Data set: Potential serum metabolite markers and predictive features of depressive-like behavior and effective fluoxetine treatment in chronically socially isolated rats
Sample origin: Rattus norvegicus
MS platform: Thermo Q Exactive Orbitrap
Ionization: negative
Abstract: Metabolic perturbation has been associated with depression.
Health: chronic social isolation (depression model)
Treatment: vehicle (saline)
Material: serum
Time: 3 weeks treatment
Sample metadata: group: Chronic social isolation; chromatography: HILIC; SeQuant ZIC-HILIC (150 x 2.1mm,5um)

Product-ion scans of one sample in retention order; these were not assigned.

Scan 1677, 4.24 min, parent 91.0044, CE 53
<x>53.2276 61.2156 73.5666 78.9901</x>
<ab>82.4 93.3 100.0 96.8</ab>

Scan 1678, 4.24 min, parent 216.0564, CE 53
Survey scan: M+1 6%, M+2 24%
<x>64.9936 91.9767 114.0260 203.1254 216.0572</x>
<ab>20.3 19.4 100.0 20.4 75.0</ab>

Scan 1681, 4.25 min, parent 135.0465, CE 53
<x>58.0247 89.0248 99.9269 135.0468</x>
<ab>59.8 83.1 71.4 100.0</ab>

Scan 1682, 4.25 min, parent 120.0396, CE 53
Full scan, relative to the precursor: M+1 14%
<x>54.9248 61.9883 62.9091 71.9862 82.1155 89.0588 110.9305 120.0394</x>
<ab>79.4 100.0 53.0 63.7 62.5 62.3 66.5 87.5</ab>

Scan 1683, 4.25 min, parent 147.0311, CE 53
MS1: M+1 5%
<x>56.7404 60.4659 84.5466 101.4022 102.2188 113.0218 117.7943 132.5940</x>
<ab>68.6 78.6 89.6 81.0 79.2 81.9 81.6 100.0</ab>

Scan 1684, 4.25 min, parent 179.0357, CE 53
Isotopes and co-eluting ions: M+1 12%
<x>57.9755 91.9733 134.0385 135.0468 138.9676 179.0361</x>
<ab>22.3 17.1 31.5 100.0 14.9 22.0</ab>

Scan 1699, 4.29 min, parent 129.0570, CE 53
<x>84.9438 85.0300 129.0572</x>
<ab>100.0 97.8 46.9</ab>

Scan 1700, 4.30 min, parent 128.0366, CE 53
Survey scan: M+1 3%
<x>57.0469 86.9964 107.0464 128.0367</x>
<ab>30.5 27.1 25.7 100.0</ab>

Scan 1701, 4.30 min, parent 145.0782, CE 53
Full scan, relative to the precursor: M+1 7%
<x>82.9525 91.9724 91.9774 120.0055 145.0785</x>
<ab>13.7 31.3 23.2 16.4 100.0</ab>

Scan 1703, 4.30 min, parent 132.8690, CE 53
<x>91.9752 125.8553 132.8691</x>
<ab>47.0 20.3 100.0</ab>

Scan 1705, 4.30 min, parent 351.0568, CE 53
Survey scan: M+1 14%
<x>91.9726 91.9778 116.8374 207.0487</x>
<ab>100.0 72.4 48.8 61.9</ab>

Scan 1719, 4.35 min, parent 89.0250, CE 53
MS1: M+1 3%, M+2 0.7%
<x>71.0139 87.0094 89.0252</x>
<ab>3.1 1.8 100.0</ab>

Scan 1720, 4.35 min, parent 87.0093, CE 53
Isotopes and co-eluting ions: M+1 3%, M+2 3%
<x>55.9227 59.0136 80.8999 87.0094</x>
<ab>7.8 12.4 8.9 100.0</ab>

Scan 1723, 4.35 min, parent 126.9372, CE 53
<x>51.3980 64.0245 82.9465 88.6656 97.1205 97.6858</x>
<ab>74.1 78.8 100.0 87.2 100.0 92.9</ab>

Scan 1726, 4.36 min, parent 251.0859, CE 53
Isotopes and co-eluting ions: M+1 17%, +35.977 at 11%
<x>60.4985 72.2623 78.6726 139.6022 145.0781</x>
<ab>61.3 58.6 67.7 66.7 100.0</ab>

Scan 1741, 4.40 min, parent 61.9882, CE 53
<x>61.9882</x>
<ab>100.0</ab>

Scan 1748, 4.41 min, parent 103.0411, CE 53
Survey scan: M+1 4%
<x>72.9932</x>
<ab>100.0</ab>

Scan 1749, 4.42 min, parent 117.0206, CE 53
<x>73.0297 91.9733 99.9269 109.1027</x>
<ab>87.0 73.3 100.0 34.0</ab>

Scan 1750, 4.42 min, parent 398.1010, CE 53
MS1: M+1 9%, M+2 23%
<x>91.9725 131.1689 236.9425 249.7988 396.0086 398.1016</x>
<ab>100.0 56.9 52.1 68.2 64.3 76.7</ab>

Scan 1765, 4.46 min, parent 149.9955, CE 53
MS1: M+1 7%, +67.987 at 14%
<x>62.7910 106.0063 120.2635 135.9081 149.9957</x>
<ab>29.5 39.6 37.7 34.8 100.0</ab>

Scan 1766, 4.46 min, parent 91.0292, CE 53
<x>54.1242 60.8143 80.4638 85.2223 91.0295</x>
<ab>20.1 24.5 24.9 29.4 100.0</ab>

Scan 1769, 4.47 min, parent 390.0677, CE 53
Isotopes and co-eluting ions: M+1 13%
<x>61.9884 91.9721 149.1579 270.3125</x>
<ab>36.6 100.0 42.2 49.5</ab>

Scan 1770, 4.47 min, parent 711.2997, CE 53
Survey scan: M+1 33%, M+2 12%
<x>75.0197 79.9577 80.9657 91.0453 116.0397 183.0498 190.9429 498.2929 507.5652</x>
<ab>9.7 100.0 23.4 9.3 11.4 12.6 9.4 52.1 12.0</ab>

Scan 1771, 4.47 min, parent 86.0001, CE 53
<x>86.0002</x>
<ab>100.0</ab>

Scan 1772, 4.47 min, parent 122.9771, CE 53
<x>71.9192 79.9578 94.9818 122.9772</x>
<ab>5.0 100.0 19.5 30.5</ab>

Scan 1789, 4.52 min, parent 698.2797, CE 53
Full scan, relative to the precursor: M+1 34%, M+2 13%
<x>79.9578 80.9656 91.9759 203.0529 212.0036 403.0488</x>
<ab>100.0 23.2 54.9 29.8 55.0 26.5</ab>

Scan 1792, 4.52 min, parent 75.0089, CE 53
<x>68.5819 75.0090</x>
<ab>29.2 100.0</ab>

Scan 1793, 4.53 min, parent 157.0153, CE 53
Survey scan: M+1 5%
<x>53.9448 69.0346 89.0251 89.9343</x>
<ab>69.1 85.9 98.8 100.0</ab>

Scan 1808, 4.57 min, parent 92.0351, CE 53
<x>72.2164 78.0226 92.0354</x>
<ab>28.4 33.8 100.0</ab>

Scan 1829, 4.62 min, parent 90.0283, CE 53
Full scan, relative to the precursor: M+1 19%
<x>56.2723 60.9317 65.3637 68.9053 69.2832 90.0284</x>
<ab>2.5 2.7 2.5 2.6 2.5 100.0</ab>

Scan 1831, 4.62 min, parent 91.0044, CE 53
<x>55.4449 56.5001 65.6232 68.5604</x>
<ab>100.0 95.7 98.7 95.8</ab>

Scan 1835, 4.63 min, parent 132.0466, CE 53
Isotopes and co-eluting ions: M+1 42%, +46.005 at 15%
<x>69.0844 75.9104 91.9754 132.0467</x>
<ab>30.3 36.8 38.9 100.0</ab>

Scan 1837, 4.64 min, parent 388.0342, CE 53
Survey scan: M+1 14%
<x>64.5637 66.0889 117.2216 120.0983 243.2320</x>
<ab>75.8 84.5 84.4 97.5 100.0</ab>

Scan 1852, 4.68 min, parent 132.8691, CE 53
<x>59.3824 68.6050 90.3335 90.3625 91.9750 96.8841 132.8691</x>
<ab>10.8 10.6 10.8 10.8 12.9 12.4 100.0</ab>

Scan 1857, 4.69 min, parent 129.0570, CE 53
<x>56.6472 69.4460 72.4622 77.4083 81.3057 84.9434 97.9055 112.7486</x>
<ab>84.8 82.0 90.1 89.6 81.9 90.4 100.0 88.0</ab>

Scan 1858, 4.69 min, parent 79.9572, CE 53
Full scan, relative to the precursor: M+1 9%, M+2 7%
<x>60.9216 64.4463 79.9577</x>
<ab>4.6 4.1 100.0</ab>

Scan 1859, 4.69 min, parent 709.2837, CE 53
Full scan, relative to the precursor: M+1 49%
<x>79.9576 165.1649 312.3386 336.7871 496.2754 528.4257</x>
<ab>100.0 19.3 22.2 21.1 47.8 20.6</ab>

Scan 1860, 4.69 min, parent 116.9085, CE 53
<x>51.9274 71.0502 73.0299 99.9270</x>
<ab>30.8 57.3 55.6 100.0</ab>

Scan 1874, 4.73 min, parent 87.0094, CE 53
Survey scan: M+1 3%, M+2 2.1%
<x>59.0134 87.0093</x>
<ab>11.1 100.0</ab>

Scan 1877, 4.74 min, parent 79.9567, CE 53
<x>69.3429 72.4327 79.9576</x>
<ab>4.4 5.5 100.0</ab>

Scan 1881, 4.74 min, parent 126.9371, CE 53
<x>60.0409 63.0028 65.8830 82.9469 85.9525 91.9716 91.9764</x>
<ab>44.5 50.2 47.6 66.7 52.2 67.4 100.0</ab>

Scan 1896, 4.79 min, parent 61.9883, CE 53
<x>61.9882</x>
<ab>100.0</ab>

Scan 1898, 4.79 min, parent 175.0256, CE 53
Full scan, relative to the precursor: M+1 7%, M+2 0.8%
<x>63.7274 77.4609 77.6072 83.9224 93.9776 94.4538 96.5116 113.1109 142.3858 160.2621</x>
<ab>84.6 87.0 87.7 84.8 76.5 84.6 99.5 94.6 95.1 100.0</ab>

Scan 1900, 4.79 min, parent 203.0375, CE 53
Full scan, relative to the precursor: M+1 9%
<x>89.0676 115.0220 118.8773 118.9004 175.9099 203.0376</x>
<ab>21.2 100.0 22.8 20.7 20.8 54.3</ab>

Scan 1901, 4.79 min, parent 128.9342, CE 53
<x>56.4504 62.1071 100.9834 117.5793</x>
<ab>62.2 52.2 65.7 100.0</ab>

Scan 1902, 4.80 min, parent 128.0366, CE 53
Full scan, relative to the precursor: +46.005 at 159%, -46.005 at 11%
<x>73.6348 77.6608 89.4144 91.9767 105.3081 128.0367</x>
<ab>30.0 25.4 29.3 31.0 32.4 100.0</ab>

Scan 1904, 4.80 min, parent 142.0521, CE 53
<x>56.6579 59.9663 60.1942 61.7037 63.6178 72.3207 100.0415 113.1503 113.2830 129.8075 133.2244 133.2422 140.5056</x>
<ab>30.4 29.4 29.4 28.7 28.8 32.7 100.0 32.3 32.3 38.7 31.3 35.1 34.3</ab>

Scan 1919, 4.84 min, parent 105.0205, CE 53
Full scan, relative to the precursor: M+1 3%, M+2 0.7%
<x>59.0137 72.9933 75.0090 105.0206</x>
<ab>22.3 41.3 34.9 100.0</ab>

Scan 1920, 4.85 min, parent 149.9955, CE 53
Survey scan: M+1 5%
<x>64.0293 91.0821 106.0060 123.8596 149.9959</x>
<ab>39.7 49.5 100.0 45.1 99.2</ab>

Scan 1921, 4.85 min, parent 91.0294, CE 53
<x>59.0194 65.9822 68.9617 91.0295</x>
<ab>19.6 25.7 25.0 100.0</ab>

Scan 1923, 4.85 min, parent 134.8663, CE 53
<x>60.7590 65.4054 72.1220 93.8203 99.9268 106.3223 120.6903 134.8668</x>
<ab>12.8 11.6 13.5 13.2 40.8 20.0 14.1 100.0</ab>
